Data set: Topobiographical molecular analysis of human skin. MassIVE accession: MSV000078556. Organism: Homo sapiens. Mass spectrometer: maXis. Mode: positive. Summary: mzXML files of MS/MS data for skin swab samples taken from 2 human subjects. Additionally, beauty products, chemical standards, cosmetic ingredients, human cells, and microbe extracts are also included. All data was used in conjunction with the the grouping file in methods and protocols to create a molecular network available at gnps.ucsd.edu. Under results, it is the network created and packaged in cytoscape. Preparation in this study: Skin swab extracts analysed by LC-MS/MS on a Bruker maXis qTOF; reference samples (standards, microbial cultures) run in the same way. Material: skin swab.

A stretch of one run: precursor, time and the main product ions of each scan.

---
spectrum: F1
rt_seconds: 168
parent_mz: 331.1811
ions:
  - [105.0335, 16]
  - [137.0614, 10]
  - [149.0598, 100]
  - [150.0644, 8]
  - [151.0748, 27]
  - [155.0570, 7]
  - [161.0599, 11]
  - [163.0763, 10]
  - [207.0972, 13]
  - [210.0674, 10]
  - [219.0785, 11]
  - [227.1075, 11]
  - [253.0885, 8]
  - [253.1256, 10]
  - [255.0998, 10]
  - [281.1165, 9]
  - [287.1283, 14]
  - [313.1388, 12]

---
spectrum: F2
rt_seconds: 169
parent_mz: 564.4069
ions:
  - [133.0856, 17]
  - [175.0959, 2]
  - [177.1117, 15]
  - [178.1143, 2]
  - [221.1393, 6]
  - [265.1646, 5]
  - [266.1689, 2]
  - [309.1904, 5]
  - [353.2169, 4]
  - [371.2291, 1]
  - [397.2416, 3]
  - [415.2513, 3]
  - [441.2662, 2]
  - [459.2805, 2]
  - [503.3084, 4]
  - [547.3327, 100]
  - [548.3354, 19]
  - [549.3390, 6]

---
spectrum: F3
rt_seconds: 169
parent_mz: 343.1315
ions:
  - [105.0333, 26]
  - [106.0374, 5]
  - [109.0277, 7]
  - [123.0061, 9]
  - [123.0479, 7]
  - [140.0447, 11]
  - [147.0544, 5]
  - [155.0693, 7]
  - [163.0751, 57]
  - [164.0780, 21]
  - [181.0497, 100]
  - [182.0536, 11]
  - [190.8721, 5]
  - [199.0578, 15]
  - [325.0894, 28]
  - [326.0953, 9]
  - [333.6586, 5]
  - [341.1847, 7]

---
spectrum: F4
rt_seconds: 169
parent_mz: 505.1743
ions:
  - [109.0675, 15]
  - [119.0823, 9]
  - [127.0417, 10]
  - [133.1009, 54]
  - [134.1082, 9]
  - [137.0961, 22]
  - [138.1001, 10]
  - [173.1305, 11]
  - [191.1434, 63]
  - [192.1468, 15]
  - [193.1561, 11]
  - [199.1122, 10]
  - [205.0705, 10]
  - [209.1522, 100]
  - [210.1576, 39]
  - [296.0994, 10]
  - [397.1677, 10]
  - [498.6945, 11]

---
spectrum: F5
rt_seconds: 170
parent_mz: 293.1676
ions:
  - [94.1151, 49]
  - [133.0850, 56]
  - [139.0424, 43]
  - [145.0168, 69]
  - [166.0904, 44]
  - [177.1108, 56]
  - [188.0968, 43]
  - [189.0411, 75]
  - [205.0918, 43]
  - [207.0513, 64]
  - [218.1055, 48]
  - [233.0681, 67]
  - [251.0797, 54]
  - [263.1411, 49]
  - [270.0528, 48]
  - [277.0992, 100]
  - [285.1628, 92]
  - [291.1237, 89]

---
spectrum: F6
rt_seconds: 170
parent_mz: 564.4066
ions:
  - [131.0713, 6]
  - [133.0859, 23]
  - [134.0907, 4]
  - [177.1118, 24]
  - [221.1390, 9]
  - [222.1407, 4]
  - [265.1638, 10]
  - [283.1770, 6]
  - [309.1901, 6]
  - [337.1029, 5]
  - [353.2114, 5]
  - [397.2452, 4]
  - [441.2733, 5]
  - [459.2801, 5]
  - [503.3123, 4]
  - [547.3313, 100]
  - [548.3340, 41]
  - [549.3307, 7]

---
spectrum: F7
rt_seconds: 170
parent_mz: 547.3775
ions:
  - [133.0854, 100]
  - [134.0893, 15]
  - [177.1120, 73]
  - [179.0431, 10]
  - [221.1381, 19]
  - [265.1623, 16]
  - [283.1741, 10]
  - [304.1805, 10]
  - [309.1865, 16]
  - [337.0980, 12]
  - [353.2148, 9]
  - [359.1520, 9]
  - [371.2334, 16]
  - [397.2450, 17]
  - [408.8750, 10]
  - [415.2438, 12]
  - [459.2811, 9]
  - [503.3011, 16]

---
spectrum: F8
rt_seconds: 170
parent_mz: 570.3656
ions:
  - [110.0731, 35]
  - [114.1017, 35]
  - [137.0614, 43]
  - [167.0729, 35]
  - [175.0719, 33]
  - [189.1290, 35]
  - [219.0991, 47]
  - [241.1341, 33]
  - [245.0806, 37]
  - [251.1101, 53]
  - [283.1509, 40]
  - [311.0960, 35]
  - [323.1429, 36]
  - [331.1284, 37]
  - [361.1634, 100]
  - [365.1394, 40]
  - [410.1747, 33]
  - [462.1966, 33]

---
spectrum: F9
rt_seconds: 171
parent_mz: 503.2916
ions:
  - [107.0883, 14]
  - [119.0846, 13]
  - [133.1010, 46]
  - [135.0767, 21]
  - [137.0967, 36]
  - [138.0961, 8]
  - [149.1327, 17]
  - [165.0717, 10]
  - [191.1424, 59]
  - [192.1466, 12]
  - [209.1522, 100]
  - [210.1576, 16]
  - [271.0896, 10]
  - [361.1481, 9]
  - [365.1912, 12]
  - [371.2024, 15]
  - [501.1767, 11]
  - [501.5849, 10]

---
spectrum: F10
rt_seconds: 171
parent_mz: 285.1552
ions:
  - [105.0314, 76]
  - [111.1141, 72]
  - [115.0552, 76]
  - [139.1128, 72]
  - [152.0599, 76]
  - [153.1284, 72]
  - [165.1280, 76]
  - [172.0986, 93]
  - [185.0306, 83]
  - [188.0641, 100]
  - [189.1290, 76]
  - [193.0788, 100]
  - [200.0505, 93]
  - [211.1022, 83]
  - [213.0423, 83]
  - [237.1064, 79]
  - [249.1910, 76]
  - [266.2856, 83]

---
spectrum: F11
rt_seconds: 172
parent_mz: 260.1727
ions:
  - [91.0522, 51]
  - [119.0347, 51]
  - [123.0839, 49]
  - [125.0960, 93]
  - [145.0494, 87]
  - [153.0915, 49]
  - [160.0601, 82]
  - [161.0677, 62]
  - [187.0457, 49]
  - [188.0613, 71]
  - [189.0624, 53]
  - [189.1124, 78]
  - [198.0826, 64]
  - [206.0855, 58]
  - [227.1291, 82]
  - [231.0527, 51]
  - [238.9908, 56]
  - [245.1385, 100]

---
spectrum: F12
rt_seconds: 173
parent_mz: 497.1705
ions:
  - [171.0676, 8]
  - [181.0492, 100]
  - [182.0535, 31]
  - [183.0911, 7]
  - [199.0589, 12]
  - [267.1558, 7]
  - [279.1321, 7]
  - [325.0947, 18]
  - [326.0970, 9]
  - [335.1494, 7]
  - [337.1010, 43]
  - [338.1079, 13]
  - [343.1044, 20]
  - [344.0969, 8]
  - [347.1135, 9]
  - [354.1392, 8]
  - [360.1022, 9]
  - [495.1858, 21]

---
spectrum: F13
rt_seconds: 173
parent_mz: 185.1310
ions:
  - [97.9692, 38]
  - [98.9775, 33]
  - [109.0613, 39]
  - [109.9706, 33]
  - [123.0464, 39]
  - [124.9750, 30]
  - [129.0667, 30]
  - [142.0668, 31]
  - [151.0693, 48]
  - [154.9124, 38]
  - [155.1105, 33]
  - [160.0740, 100]
  - [165.0947, 31]
  - [169.0138, 30]
  - [169.1198, 64]
  - [176.0678, 31]
  - [183.1072, 34]

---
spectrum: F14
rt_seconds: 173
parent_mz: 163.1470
ions:
  - [83.0890, 3]
  - [89.0592, 8]
  - [90.0664, 3]
  - [91.0655, 4]
  - [100.9915, 5]
  - [101.0951, 29]
  - [105.0327, 30]
  - [106.0343, 5]
  - [106.9926, 4]
  - [107.0706, 100]
  - [108.0709, 12]
  - [112.0466, 3]
  - [117.9848, 3]
  - [123.0804, 3]
  - [128.0583, 6]
  - [145.0152, 5]
  - [145.1221, 6]
  - [146.0155, 3]

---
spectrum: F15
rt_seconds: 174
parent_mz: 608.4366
ions:
  - [133.0854, 17]
  - [175.0957, 3]
  - [177.1121, 16]
  - [221.1367, 7]
  - [265.1655, 7]
  - [267.1569, 3]
  - [309.1897, 8]
  - [310.1927, 3]
  - [327.2019, 3]
  - [353.2161, 5]
  - [397.2416, 6]
  - [441.2706, 3]
  - [503.3013, 3]
  - [547.3362, 4]
  - [573.3447, 4]
  - [591.3577, 100]
  - [592.3607, 31]
  - [593.3605, 8]

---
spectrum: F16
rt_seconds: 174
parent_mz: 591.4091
ions:
  - [131.0701, 12]
  - [133.0862, 100]
  - [134.0905, 8]
  - [175.0975, 14]
  - [177.1124, 82]
  - [178.1165, 7]
  - [219.1196, 13]
  - [221.1376, 32]
  - [222.1413, 7]
  - [265.1649, 37]
  - [266.1768, 8]
  - [283.1688, 8]
  - [309.1910, 35]
  - [327.2039, 10]
  - [353.2189, 10]
  - [371.2268, 10]
  - [441.2669, 9]
  - [503.3037, 13]

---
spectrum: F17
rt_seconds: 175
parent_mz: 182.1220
ions:
  - [100.9916, 2]
  - [101.0980, 1]
  - [102.0995, 2]
  - [107.0695, 14]
  - [111.0113, 4]
  - [113.0276, 5]
  - [126.0426, 2]
  - [129.0210, 3]
  - [131.0381, 5]
  - [141.0637, 2]
  - [145.0160, 2]
  - [149.0494, 2]
  - [154.0759, 8]
  - [157.0566, 2]
  - [163.0258, 3]
  - [163.1331, 100]
  - [164.1366, 12]
  - [175.0662, 3]

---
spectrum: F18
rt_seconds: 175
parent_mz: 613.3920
ions:
  - [121.1044, 53]
  - [175.0456, 57]
  - [179.1176, 51]
  - [184.1041, 60]
  - [199.0983, 62]
  - [207.0629, 62]
  - [265.1059, 57]
  - [269.1224, 51]
  - [323.1377, 53]
  - [329.1487, 51]
  - [339.1472, 53]
  - [370.2279, 60]
  - [404.1766, 60]
  - [459.7804, 57]
  - [534.2234, 53]
  - [610.3295, 57]
  - [610.3873, 100]
  - [610.7372, 70]

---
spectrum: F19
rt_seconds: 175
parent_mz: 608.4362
ions:
  - [123.0222, 10]
  - [133.0843, 15]
  - [137.0556, 10]
  - [177.1110, 16]
  - [221.1365, 16]
  - [265.1615, 16]
  - [267.1575, 47]
  - [311.2013, 12]
  - [325.1943, 12]
  - [353.2136, 14]
  - [365.1374, 10]
  - [473.9358, 11]
  - [543.0795, 11]
  - [582.1571, 11]
  - [591.3575, 100]
  - [592.3643, 32]
  - [593.3615, 15]
  - [594.5824, 13]

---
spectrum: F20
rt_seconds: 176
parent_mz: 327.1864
ions:
  - [101.0953, 7]
  - [103.0555, 4]
  - [107.0708, 29]
  - [108.0732, 7]
  - [122.0369, 5]
  - [133.0644, 7]
  - [137.0593, 14]
  - [147.0728, 3]
  - [163.0746, 13]
  - [163.1329, 100]
  - [164.1365, 15]
  - [165.0708, 3]
  - [165.1381, 3]
  - [247.0988, 3]
  - [275.2006, 4]
  - [295.1339, 5]
  - [296.1295, 3]
  - [303.2900, 3]

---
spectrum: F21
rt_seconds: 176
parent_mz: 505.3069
ions:
  - [107.0845, 4]
  - [109.1006, 13]
  - [121.1009, 3]
  - [123.0804, 5]
  - [123.1156, 4]
  - [131.0850, 3]
  - [133.1010, 8]
  - [135.1158, 8]
  - [151.1115, 6]
  - [165.1653, 3]
  - [175.1479, 6]
  - [193.1569, 23]
  - [194.1616, 7]
  - [211.1686, 100]
  - [212.1716, 20]
  - [213.1787, 3]
  - [267.1586, 8]
  - [373.2222, 13]

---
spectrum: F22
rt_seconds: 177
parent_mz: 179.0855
ions:
  - [91.0541, 13]
  - [95.0472, 8]
  - [101.0948, 13]
  - [107.0050, 8]
  - [107.0693, 57]
  - [109.0273, 8]
  - [118.0410, 23]
  - [119.0487, 38]
  - [120.0564, 8]
  - [126.0424, 8]
  - [133.0651, 30]
  - [142.0597, 9]
  - [147.0438, 100]
  - [151.0441, 8]
  - [161.0585, 66]
  - [162.0635, 13]
  - [163.1330, 93]
  - [164.1351, 11]

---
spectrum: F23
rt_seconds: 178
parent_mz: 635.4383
ions:
  - [131.0706, 20]
  - [133.0867, 100]
  - [134.0878, 10]
  - [175.0958, 14]
  - [177.1123, 84]
  - [219.1210, 12]
  - [221.1379, 35]
  - [265.1646, 28]
  - [266.1697, 15]
  - [283.1758, 11]
  - [309.1886, 36]
  - [310.1937, 10]
  - [353.2177, 27]
  - [397.2432, 13]
  - [441.2684, 15]
  - [459.2828, 9]
  - [529.3198, 10]
  - [591.3633, 13]

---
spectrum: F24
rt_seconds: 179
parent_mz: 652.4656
ions:
  - [133.0871, 18]
  - [177.1125, 16]
  - [178.1182, 5]
  - [221.1394, 11]
  - [265.1626, 8]
  - [309.1840, 7]
  - [337.1042, 32]
  - [338.1113, 6]
  - [353.2127, 6]
  - [354.2249, 4]
  - [368.1800, 5]
  - [397.2396, 7]
  - [503.3041, 5]
  - [620.2986, 6]
  - [620.9731, 8]
  - [635.3853, 100]
  - [636.3865, 36]
  - [637.3875, 13]

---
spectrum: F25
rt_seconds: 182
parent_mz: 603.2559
ions:
  - [116.0689, 34]
  - [126.0889, 18]
  - [209.0505, 41]
  - [227.0574, 57]
  - [235.0951, 22]
  - [241.0231, 18]
  - [245.0702, 58]
  - [263.0801, 37]
  - [281.1666, 17]
  - [291.1194, 23]
  - [298.6815, 18]
  - [415.1650, 100]
  - [416.1660, 50]
  - [438.1689, 18]
  - [473.2609, 19]
  - [538.2852, 19]
  - [554.0325, 19]
  - [600.8616, 18]

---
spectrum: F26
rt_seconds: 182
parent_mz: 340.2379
ions:
  - [102.0674, 8]
  - [105.0333, 22]
  - [124.0825, 8]
  - [133.0850, 52]
  - [155.0992, 29]
  - [163.0741, 38]
  - [177.1125, 100]
  - [186.1087, 8]
  - [195.1229, 10]
  - [199.1247, 42]
  - [221.1380, 32]
  - [222.1382, 7]
  - [243.1528, 26]
  - [244.1546, 14]
  - [265.1646, 9]
  - [309.1904, 13]
  - [321.1820, 8]
  - [338.1067, 28]

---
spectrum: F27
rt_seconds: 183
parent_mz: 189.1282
ions:
  - [79.0313, 3]
  - [97.1022, 21]
  - [99.1101, 3]
  - [101.0634, 3]
  - [105.0696, 5]
  - [107.0848, 18]
  - [111.0775, 3]
  - [125.0963, 100]
  - [126.0986, 7]
  - [133.1006, 4]
  - [135.0783, 12]
  - [143.1053, 11]
  - [153.0896, 15]
  - [154.0949, 3]
  - [166.9985, 3]
  - [167.9789, 4]
  - [171.1013, 64]
  - [172.1064, 4]

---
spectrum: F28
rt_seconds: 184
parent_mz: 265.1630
ions:
  - [99.0401, 15]
  - [109.0989, 13]
  - [115.0561, 14]
  - [116.0577, 16]
  - [125.0557, 20]
  - [145.0622, 20]
  - [167.0704, 14]
  - [173.0576, 100]
  - [190.0609, 29]
  - [191.0634, 18]
  - [197.1210, 21]
  - [203.0683, 33]
  - [205.0823, 57]
  - [206.0868, 20]
  - [209.1167, 47]
  - [217.0890, 19]
  - [249.1467, 42]
  - [263.1218, 19]

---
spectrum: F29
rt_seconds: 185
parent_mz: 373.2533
ions:
  - [102.0685, 2]
  - [105.0714, 2]
  - [107.0839, 5]
  - [109.1009, 12]
  - [110.1030, 2]
  - [119.0849, 4]
  - [123.0790, 3]
  - [133.0985, 3]
  - [135.1175, 14]
  - [137.0958, 7]
  - [151.1103, 3]
  - [151.1442, 3]
  - [175.1482, 14]
  - [193.1589, 32]
  - [194.1646, 2]
  - [209.1530, 3]
  - [211.1699, 100]
  - [212.1726, 13]

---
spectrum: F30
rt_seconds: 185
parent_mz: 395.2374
ions:
  - [95.0860, 47]
  - [110.0707, 49]
  - [119.0867, 47]
  - [128.0635, 53]
  - [179.0697, 100]
  - [187.1191, 49]
  - [202.1031, 49]
  - [204.0809, 57]
  - [222.0243, 51]
  - [233.0743, 57]
  - [245.0682, 49]
  - [247.0925, 49]
  - [253.1330, 49]
  - [311.1768, 51]
  - [333.1323, 49]
  - [345.0719, 60]
  - [374.2444, 49]
  - [393.1902, 83]

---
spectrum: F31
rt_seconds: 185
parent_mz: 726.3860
ions:
  - [133.0862, 19]
  - [134.0895, 6]
  - [143.0497, 6]
  - [177.1103, 9]
  - [337.0987, 6]
  - [351.1799, 7]
  - [365.1280, 6]
  - [367.2181, 7]
  - [376.1701, 6]
  - [423.1989, 8]
  - [429.1537, 6]
  - [563.9752, 6]
  - [632.9894, 6]
  - [661.0023, 7]
  - [666.1080, 6]
  - [667.0166, 6]
  - [723.4361, 100]
  - [724.4404, 57]

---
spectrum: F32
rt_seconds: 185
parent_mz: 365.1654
ions:
  - [102.0671, 44]
  - [103.0682, 10]
  - [111.0712, 9]
  - [124.0812, 26]
  - [131.0716, 16]
  - [133.0863, 100]
  - [135.0893, 9]
  - [142.0895, 10]
  - [155.0977, 28]
  - [168.1076, 9]
  - [175.0923, 13]
  - [177.1125, 52]
  - [178.1178, 16]
  - [214.0796, 9]
  - [221.1389, 14]
  - [259.0865, 9]
  - [266.1396, 9]
  - [268.1643, 9]

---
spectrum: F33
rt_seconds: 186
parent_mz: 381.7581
ions:
  - [133.0858, 11]
  - [166.0898, 5]
  - [177.1113, 6]
  - [188.1015, 9]
  - [221.1375, 5]
  - [232.1268, 13]
  - [233.0655, 7]
  - [254.1392, 11]
  - [276.1557, 9]
  - [298.1670, 5]
  - [337.1626, 5]
  - [362.2223, 25]
  - [362.7222, 15]
  - [370.7326, 31]
  - [371.2345, 18]
  - [373.2117, 100]
  - [373.7161, 30]
  - [374.2152, 7]

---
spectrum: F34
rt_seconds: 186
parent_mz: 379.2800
ions:
  - [133.0859, 25]
  - [166.0888, 6]
  - [177.1145, 11]
  - [188.1020, 7]
  - [210.1114, 7]
  - [221.1360, 9]
  - [232.1276, 9]
  - [243.1536, 16]
  - [254.1424, 9]
  - [276.1597, 10]
  - [318.7030, 9]
  - [362.2227, 67]
  - [362.7203, 32]
  - [363.2242, 8]
  - [370.7350, 63]
  - [371.2363, 21]
  - [373.2127, 100]
  - [373.7138, 23]

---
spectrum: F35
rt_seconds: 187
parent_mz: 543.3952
ions:
  - [157.1333, 21]
  - [185.1269, 40]
  - [228.1311, 29]
  - [229.1204, 17]
  - [246.1445, 100]
  - [247.1465, 29]
  - [298.2125, 54]
  - [299.2127, 22]
  - [300.1571, 15]
  - [337.0977, 16]
  - [342.2010, 22]
  - [359.2302, 81]
  - [360.2311, 59]
  - [412.2520, 52]
  - [413.2435, 32]
  - [414.2433, 17]
  - [498.4879, 19]
  - [526.3246, 55]

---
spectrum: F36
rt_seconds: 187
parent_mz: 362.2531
ions:
  - [105.0327, 43]
  - [133.0876, 23]
  - [134.0611, 9]
  - [150.0902, 9]
  - [155.0992, 8]
  - [163.0752, 100]
  - [164.0811, 12]
  - [177.1136, 15]
  - [179.0644, 9]
  - [201.1713, 10]
  - [221.1361, 16]
  - [243.1497, 10]
  - [248.1012, 8]
  - [326.2280, 19]
  - [327.1820, 13]
  - [343.1531, 15]
  - [345.1605, 17]
  - [345.1974, 8]

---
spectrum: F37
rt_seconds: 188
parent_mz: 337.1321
ions:
  - [94.9580, 15]
  - [97.0562, 15]
  - [121.1044, 16]
  - [181.0441, 16]
  - [188.0886, 13]
  - [205.0763, 14]
  - [213.0916, 18]
  - [220.0969, 27]
  - [228.1004, 13]
  - [245.0869, 16]
  - [245.1834, 14]
  - [256.1250, 15]
  - [264.1065, 13]
  - [281.0474, 14]
  - [283.1584, 20]
  - [303.1988, 22]
  - [335.1477, 35]
  - [335.1807, 100]

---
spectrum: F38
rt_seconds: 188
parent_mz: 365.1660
ions:
  - [113.0888, 63]
  - [150.0658, 55]
  - [164.0786, 61]
  - [165.0802, 61]
  - [176.0467, 58]
  - [185.1167, 63]
  - [186.1114, 68]
  - [193.1258, 58]
  - [211.0647, 61]
  - [217.1188, 71]
  - [229.0894, 71]
  - [238.0473, 74]
  - [252.2196, 58]
  - [285.0473, 58]
  - [297.1405, 66]
  - [307.1528, 63]
  - [333.1396, 74]
  - [363.2157, 100]

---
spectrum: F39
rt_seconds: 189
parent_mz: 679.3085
ions:
  - [152.9980, 8]
  - [165.0514, 8]
  - [197.0248, 8]
  - [257.0996, 7]
  - [301.0952, 7]
  - [319.1363, 8]
  - [337.1058, 65]
  - [338.1019, 14]
  - [347.1323, 8]
  - [352.1760, 8]
  - [365.1361, 100]
  - [365.1877, 10]
  - [366.1387, 30]
  - [473.1311, 8]
  - [509.1794, 7]
  - [596.2029, 8]
  - [596.6530, 8]
  - [626.7567, 7]

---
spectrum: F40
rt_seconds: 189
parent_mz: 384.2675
ions:
  - [102.0689, 12]
  - [124.0807, 20]
  - [131.0684, 8]
  - [133.0855, 100]
  - [134.0885, 8]
  - [146.0938, 8]
  - [155.0990, 39]
  - [177.1120, 87]
  - [199.1245, 60]
  - [221.1379, 70]
  - [222.1413, 10]
  - [243.1513, 73]
  - [265.1656, 37]
  - [266.1652, 8]
  - [287.1794, 10]
  - [309.1885, 12]
  - [340.2117, 9]
  - [362.2263, 9]

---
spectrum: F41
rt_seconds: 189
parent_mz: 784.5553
ions:
  - [131.0690, 14]
  - [147.0438, 9]
  - [201.1113, 9]
  - [221.1380, 13]
  - [253.0697, 16]
  - [263.1702, 9]
  - [266.0001, 9]
  - [295.1661, 10]
  - [309.1837, 11]
  - [345.2159, 9]
  - [441.2715, 9]
  - [546.7228, 9]
  - [630.1111, 10]
  - [734.3071, 11]
  - [767.4637, 100]
  - [768.4661, 34]
  - [769.4584, 18]
  - [781.0026, 12]

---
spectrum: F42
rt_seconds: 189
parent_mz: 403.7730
ions:
  - [133.0850, 13]
  - [177.1138, 17]
  - [188.1030, 9]
  - [221.1371, 9]
  - [232.1318, 11]
  - [254.1428, 9]
  - [276.1540, 9]
  - [277.0938, 9]
  - [298.1712, 9]
  - [384.2333, 38]
  - [384.7366, 10]
  - [385.2339, 8]
  - [392.7481, 63]
  - [393.2485, 32]
  - [395.2250, 100]
  - [395.7271, 42]
  - [396.2267, 14]
  - [401.2583, 10]

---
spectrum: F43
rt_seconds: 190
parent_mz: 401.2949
ions:
  - [133.0861, 15]
  - [166.0900, 7]
  - [177.1144, 13]
  - [188.1013, 8]
  - [221.1366, 8]
  - [232.1279, 7]
  - [243.1556, 6]
  - [276.1539, 6]
  - [340.2107, 6]
  - [384.2343, 40]
  - [384.7361, 10]
  - [385.2406, 12]
  - [392.7484, 71]
  - [393.2478, 26]
  - [393.7504, 8]
  - [394.2612, 6]
  - [395.2260, 100]
  - [395.7271, 23]

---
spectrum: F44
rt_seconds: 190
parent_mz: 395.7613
ions:
  - [133.0850, 80]
  - [166.0921, 29]
  - [177.1125, 50]
  - [188.1016, 83]
  - [199.1245, 25]
  - [210.1138, 41]
  - [221.1358, 45]
  - [232.1281, 32]
  - [243.1547, 26]
  - [254.1411, 50]
  - [276.1548, 28]
  - [298.1661, 20]
  - [384.2331, 35]
  - [384.7361, 100]
  - [385.2365, 37]
  - [392.7525, 25]
  - [393.2438, 32]
  - [393.7474, 36]

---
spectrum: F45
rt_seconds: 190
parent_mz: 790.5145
ions:
  - [107.0493, 75]
  - [110.0727, 70]
  - [131.0804, 65]
  - [133.0661, 100]
  - [133.0858, 65]
  - [175.0456, 70]
  - [189.1044, 70]
  - [191.1029, 70]
  - [211.0676, 82]
  - [228.0223, 67]
  - [315.1645, 72]
  - [316.1595, 80]
  - [439.1682, 67]
  - [481.2706, 70]
  - [531.5617, 67]
  - [559.1783, 70]
  - [733.2838, 72]
  - [787.4793, 95]

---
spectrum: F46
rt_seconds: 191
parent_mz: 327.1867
ions:
  - [95.0859, 16]
  - [103.0534, 16]
  - [108.0586, 11]
  - [121.0628, 12]
  - [122.0361, 14]
  - [135.0832, 20]
  - [137.0597, 100]
  - [138.0641, 10]
  - [151.0769, 22]
  - [157.0672, 10]
  - [163.0758, 52]
  - [218.0984, 9]
  - [220.0880, 14]
  - [273.1799, 15]
  - [286.2874, 13]
  - [288.0664, 9]
  - [295.1361, 30]
  - [325.1961, 61]

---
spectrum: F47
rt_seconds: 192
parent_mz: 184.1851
ions:
  - [97.9699, 34]
  - [105.0273, 29]
  - [110.0561, 25]
  - [113.9649, 25]
  - [127.1101, 23]
  - [129.0690, 24]
  - [141.9600, 28]
  - [145.0231, 23]
  - [148.0558, 29]
  - [152.0600, 23]
  - [155.0734, 30]
  - [155.9710, 27]
  - [156.1377, 100]
  - [159.0453, 24]
  - [159.9719, 29]
  - [165.0871, 29]
  - [175.0614, 24]

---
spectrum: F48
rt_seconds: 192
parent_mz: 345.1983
ions:
  - [94.0431, 8]
  - [103.0544, 7]
  - [105.0338, 33]
  - [117.0687, 7]
  - [122.0356, 12]
  - [123.0386, 7]
  - [131.0502, 7]
  - [133.0645, 8]
  - [137.0601, 100]
  - [145.0640, 8]
  - [163.0754, 79]
  - [164.0770, 16]
  - [175.0724, 7]
  - [185.1139, 21]
  - [203.1071, 8]
  - [295.1299, 12]
  - [299.0870, 7]
  - [327.1554, 11]

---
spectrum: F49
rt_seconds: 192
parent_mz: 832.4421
ions:
  - [133.0843, 30]
  - [177.1146, 22]
  - [199.1431, 8]
  - [219.1274, 8]
  - [254.0734, 7]
  - [305.1708, 7]
  - [318.1651, 7]
  - [395.2404, 8]
  - [505.7886, 8]
  - [655.3546, 8]
  - [709.2601, 8]
  - [711.3188, 8]
  - [767.0480, 12]
  - [808.0025, 10]
  - [812.4843, 10]
  - [828.5162, 97]
  - [829.5173, 100]
  - [830.5230, 33]

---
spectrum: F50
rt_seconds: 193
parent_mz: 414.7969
ions:
  - [102.0694, 4]
  - [133.0859, 13]
  - [155.0945, 3]
  - [177.1115, 12]
  - [199.1231, 6]
  - [205.1306, 6]
  - [210.1136, 4]
  - [221.1384, 7]
  - [230.1469, 3]
  - [232.1263, 3]
  - [233.0784, 100]
  - [234.0809, 7]
  - [243.1491, 8]
  - [265.1651, 9]
  - [276.1565, 3]
  - [406.2488, 33]
  - [406.7472, 17]
  - [407.2431, 6]

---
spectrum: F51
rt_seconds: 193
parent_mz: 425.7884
ions:
  - [133.0871, 16]
  - [166.0907, 8]
  - [177.1108, 10]
  - [221.1375, 8]
  - [232.1314, 8]
  - [233.0716, 10]
  - [254.1373, 9]
  - [320.1841, 8]
  - [406.2458, 18]
  - [406.7467, 15]
  - [414.7601, 21]
  - [415.2613, 21]
  - [415.7650, 11]
  - [417.2373, 100]
  - [417.7407, 51]
  - [418.2379, 14]
  - [423.2705, 19]
  - [423.7803, 10]

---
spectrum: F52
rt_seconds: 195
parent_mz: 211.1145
ions:
  - [105.0335, 33]
  - [106.0361, 6]
  - [149.0603, 100]
  - [150.0623, 13]
  - [151.0659, 2]
  - [173.1279, 1]

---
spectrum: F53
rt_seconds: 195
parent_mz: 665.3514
ions:
  - [131.0827, 100]
  - [193.1258, 36]
  - [206.0855, 35]
  - [207.1172, 33]
  - [279.1318, 38]
  - [325.1995, 46]
  - [351.1720, 40]
  - [351.2150, 39]
  - [375.1449, 31]
  - [429.1630, 53]
  - [478.2221, 31]
  - [505.2744, 33]
  - [509.9423, 31]
  - [515.1595, 40]
  - [573.6537, 37]
  - [616.6627, 33]
  - [636.5160, 33]
  - [641.0388, 35]

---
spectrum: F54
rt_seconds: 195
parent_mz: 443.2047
ions:
  - [131.0712, 6]
  - [133.0855, 33]
  - [134.0896, 4]
  - [145.1021, 5]
  - [155.0958, 8]
  - [177.1119, 26]
  - [181.0521, 6]
  - [199.1247, 15]
  - [221.1367, 15]
  - [233.0790, 100]
  - [234.0828, 9]
  - [239.1521, 7]
  - [243.1515, 10]
  - [309.1889, 5]
  - [397.2352, 7]
  - [428.2612, 11]
  - [428.7586, 8]
  - [437.2686, 9]

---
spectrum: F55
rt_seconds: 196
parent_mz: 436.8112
ions:
  - [133.0866, 46]
  - [155.0985, 15]
  - [177.1097, 36]
  - [188.1021, 12]
  - [208.1383, 13]
  - [221.1381, 25]
  - [232.1310, 21]
  - [243.1503, 26]
  - [252.1648, 21]
  - [254.1418, 9]
  - [265.1643, 16]
  - [276.1538, 18]
  - [287.1773, 13]
  - [295.6904, 10]
  - [298.1655, 8]
  - [428.2596, 100]
  - [428.7611, 38]
  - [429.2704, 17]

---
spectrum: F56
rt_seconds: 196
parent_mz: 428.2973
ions:
  - [133.0865, 75]
  - [149.0615, 14]
  - [155.1021, 33]
  - [177.1117, 100]
  - [178.1169, 15]
  - [199.1270, 55]
  - [221.1385, 76]
  - [222.1428, 18]
  - [230.1481, 12]
  - [243.1500, 49]
  - [265.1644, 35]
  - [283.1711, 23]
  - [287.1750, 12]
  - [309.1917, 22]
  - [342.1446, 13]
  - [353.2135, 19]
  - [384.2354, 13]
  - [406.7550, 13]

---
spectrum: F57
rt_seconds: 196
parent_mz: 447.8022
ions:
  - [133.0852, 13]
  - [177.1102, 13]
  - [188.1070, 13]
  - [232.1293, 13]
  - [265.1685, 12]
  - [298.1715, 11]
  - [428.2631, 16]
  - [428.7615, 13]
  - [429.2663, 18]
  - [436.7750, 49]
  - [437.2748, 35]
  - [437.7763, 10]
  - [439.2531, 100]
  - [439.7549, 35]
  - [440.2622, 15]
  - [445.2844, 27]
  - [445.7832, 28]
  - [446.2852, 12]

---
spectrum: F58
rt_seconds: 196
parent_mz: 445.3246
ions:
  - [133.0861, 34]
  - [164.0770, 10]
  - [179.1309, 10]
  - [232.1391, 11]
  - [233.0775, 99]
  - [234.0805, 21]
  - [243.1560, 18]
  - [254.1336, 10]
  - [276.1543, 19]
  - [317.0688, 10]
  - [319.0972, 11]
  - [428.2568, 26]
  - [428.7661, 16]
  - [436.7715, 100]
  - [437.2740, 51]
  - [437.7794, 22]
  - [439.2534, 66]
  - [439.7574, 37]

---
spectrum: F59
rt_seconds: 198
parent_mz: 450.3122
ions:
  - [133.0864, 100]
  - [134.0894, 16]
  - [155.0985, 27]
  - [175.0941, 11]
  - [177.1128, 40]
  - [178.1144, 17]
  - [199.1255, 70]
  - [221.1375, 73]
  - [243.1513, 100]
  - [251.1663, 13]
  - [265.1642, 60]
  - [283.1718, 12]
  - [287.1850, 24]
  - [309.6896, 11]
  - [327.1947, 12]
  - [369.1499, 14]
  - [397.2404, 17]
  - [406.7471, 11]

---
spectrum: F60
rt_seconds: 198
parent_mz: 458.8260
ions:
  - [133.0858, 67]
  - [177.1106, 39]
  - [210.1136, 14]
  - [221.1388, 29]
  - [230.1531, 22]
  - [243.1478, 24]
  - [251.1606, 46]
  - [252.1661, 14]
  - [254.1459, 24]
  - [265.1664, 31]
  - [276.1541, 20]
  - [287.1778, 14]
  - [295.6902, 23]
  - [309.1954, 16]
  - [320.1869, 22]
  - [428.2552, 14]
  - [450.2708, 100]
  - [450.7751, 56]
